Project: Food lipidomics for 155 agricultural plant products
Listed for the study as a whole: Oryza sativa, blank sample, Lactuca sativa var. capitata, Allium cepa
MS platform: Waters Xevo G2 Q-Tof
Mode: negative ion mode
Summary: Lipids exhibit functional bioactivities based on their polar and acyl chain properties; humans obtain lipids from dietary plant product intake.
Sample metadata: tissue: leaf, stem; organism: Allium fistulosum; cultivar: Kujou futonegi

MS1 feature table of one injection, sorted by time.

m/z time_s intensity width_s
669.4559 307 6.8e2 3
875.6191 307 2.2e2 3
998.5350 307 7.5e2 5
671.4586 307 7.0e2 2
599.5254 307 3.7e2 2
626.5592 307 3.7e2 2
136.0518 308 3.3e2 3
804.6481 308 5.3e2 5
723.5341 308 3.5e2 2
840.5903 308 3.2e2 2
1083.5144 308 3.8e2 3
697.4827 308 3.5e2 3
800.5434 308 3.2e2 2
153.8697 308 2.2e2 5
691.4294 308 2.2e2 3
842.5981 308 7.8e2 8
960.5482 308 6.8e2 2
995.5558 308 3.8e2 5
142.8793 309 4.2e2 4
1022.4804 309 3.6e2 4
1067.5013 309 2.1e2 2
148.0522 309 2.0e2 4
320.7175 310 3.9e2 3
1099.4816 310 2.4e2 10
999.5711 310 6.1e2 12
257.8194 310 5.7e2 5
979.5391 310 4.1e2 5
1009.5451 310 3.6e2 5
144.8794 310 3.4e2 9
1111.4905 310 2.6e2 5
1025.5562 312 6.9e2 8
199.8039 312 6.2e2 11
958.5328 312 4.6e2 4
986.5534 312 4.5e2 8
1028.4291 312 3.5e2 7
1030.4431 312 2.6e2 9
221.8420 314 5.5e2 10
1032.5514 314 5.0e2 6
1084.4112 314 3.8e2 10
162.8366 314 2.3e2 8
1010.4688 314 2.0e2 8
1003.5476 315 5.5e2 8
134.8946 315 4.8e2 9
1032.5680 315 4.6e2 7
1071.3823 315 3.9e2 7
980.5457 315 3.2e2 10
1049.5129 316 6.2e2 11
1018.5787 316 3.5e2 9
1097.4790 316 3.1e2 12
1031.5388 316 2.1e2 7
1023.5329 317 7.0e2 8
1055.5370 317 6.0e2 10
931.5074 318 5.0e2 6
962.5442 318 4.1e2 4
1013.5539 318 3.3e2 4
1017.5808 319 3.6e2 10
1000.5691 319 2.9e2 7
996.5668 320 5.7e2 6
586.5203 320 4.9e2 6
816.5821 320 2.5e2 4
1045.7117 320 2.5e2 5
784.6023 321 5.2e2 5
672.4779 321 2.3e2 5
1242.8236 321 3.5e2 3
144.8835 321 3.1e2 3
912.6783 321 2.8e2 3
873.6454 321 2.7e2 3
853.6104 321 2.2e2 6
1241.8021 322 5.5e2 5
691.4446 322 4.3e2 3
718.5990 322 3.9e2 5
897.6686 322 2.9e2 2
160.8409 322 2.0e2 3
692.5787 322 6.1e2 2
996.5070 322 4.0e2 3
856.6092 322 3.3e2 3
752.5733 322 2.9e2 2
807.6512 322 1.9e2 5
814.5864 323 7.0e2 5
101.9335 323 3.5e2 4
575.4888 323 2.3e2 3
872.6331 323 4.2e2 4
981.5304 323 2.8e2 2
255.8204 323 2.6e2 2
876.6397 323 1.9e2 3
701.6104 323 6.5e2 2
869.6049 323 6.1e2 5
784.5905 323 4.6e2 7
829.6343 323 2.8e2 3
695.4564 323 7.9e2 2
691.5902 323 5.2e2 5
701.6186 323 4.7e2 4
786.6508 323 3.3e2 4
770.5707 323 3.2e2 4
693.4571 324 6.6e2 2
976.5643 324 2.5e2 2
575.4758 324 3.7e2 2
720.6259 324 2.8e2 2
982.5301 324 2.5e2 2
801.5998 324 5.4e2 2
106.0407 324 3.8e2 2
816.6493 324 2.9e2 3
691.4346 324 2.7e2 2
805.6567 324 7.9e2 2
729.5943 324 4.7e2 4
760.6161 324 3.7e2 3
831.6051 324 3.1e2 2
902.6203 324 2.8e2 2
813.6146 325 5.3e2 3
824.6651 325 3.5e2 3
134.8946 325 2.7e2 3
788.6528 325 2.2e2 2
226.8982 325 2.1e2 3
674.5694 325 4.8e2 5
884.6538 325 4.7e2 3
922.6332 325 4.6e2 4
868.6039 325 3.7e2 3
137.0093 325 2.0e2 2
669.4496 325 7.5e2 12
702.5803 325 7.3e2 3
887.6490 325 5.5e2 4
844.6060 325 3.9e2 5
856.6123 325 3.8e2 3
636.5977 325 3.1e2 2
142.8824 325 3.0e2 2
880.6391 325 2.6e2 2
974.7281 325 7.9e2 6
887.6614 325 7.8e2 2
885.6451 325 3.8e2 3
696.4616 325 2.2e2 5
672.4567 325 2.0e2 3
803.5948 326 6.7e2 4
515.4550 326 4.3e2 4
857.6172 326 3.9e2 8
137.0076 326 5.8e2 4
199.8055 326 4.6e2 6
828.6101 326 3.5e2 3
159.9760 327 3.4e2 8
699.5010 327 2.9e2 5
160.8405 327 2.8e2 3
856.6935 328 4.1e2 6
123.0545 328 2.4e2 8
856.5870 329 6.9e2 7
858.6240 329 4.0e2 7
1463.0505 330 7.9e2 7
197.8104 330 5.5e2 11
195.8112 332 7.0e2 11
930.5135 332 6.2e2 5
1465.0741 332 4.1e2 6
691.4251 333 4.0e2 5
134.8940 333 3.5e2 7
980.5383 333 2.2e2 8
975.5467 334 8.1e2 6
1005.5149 334 6.8e2 9
197.8066 334 5.9e2 10
896.5612 334 5.3e2 4
1005.7286 334 2.3e2 8
1000.5550 334 2.2e2 5
557.4589 335 6.1e2 5
692.4391 335 4.9e2 4
670.4587 335 3.0e2 5
899.5302 335 2.2e2 6
927.6853 335 2.1e2 4
1005.7073 335 5.3e2 5
691.4345 335 4.3e2 4
854.6870 335 3.9e2 4
896.5779 335 3.8e2 9
979.5737 335 3.4e2 5
1006.7247 335 3.0e2 9
695.4619 336 7.3e2 4
671.4726 337 7.2e2 6
802.5719 337 4.7e2 8
704.5926 337 4.6e2 3
724.6276 337 3.0e2 3
926.6832 337 2.7e2 3
715.6269 337 4.1e2 4
561.4869 337 3.1e2 6
996.5828 337 2.0e2 7
886.6603 337 6.4e2 1
722.6410 337 4.4e2 3
1219.8178 337 3.2e2 6
570.5317 337 5.5e2 4
788.6686 337 3.1e2 3
802.5523 338 5.6e2 4
911.6540 338 4.4e2 1
672.4745 338 4.1e2 5
616.5399 338 3.4e2 1
769.4273 338 3.3e2 2
1051.5112 338 2.4e2 3
320.7137 338 5.5e2 3
844.6266 338 5.4e2 1
828.5826 338 2.4e2 4
979.7108 338 1.9e2 2
702.6169 338 3.7e2 2
691.4470 338 2.8e2 3
1217.7978 338 2.1e2 3
950.7238 339 4.8e2 5
159.9773 339 2.7e2 4
696.4673 339 2.4e2 4
768.6212 339 2.2e2 3
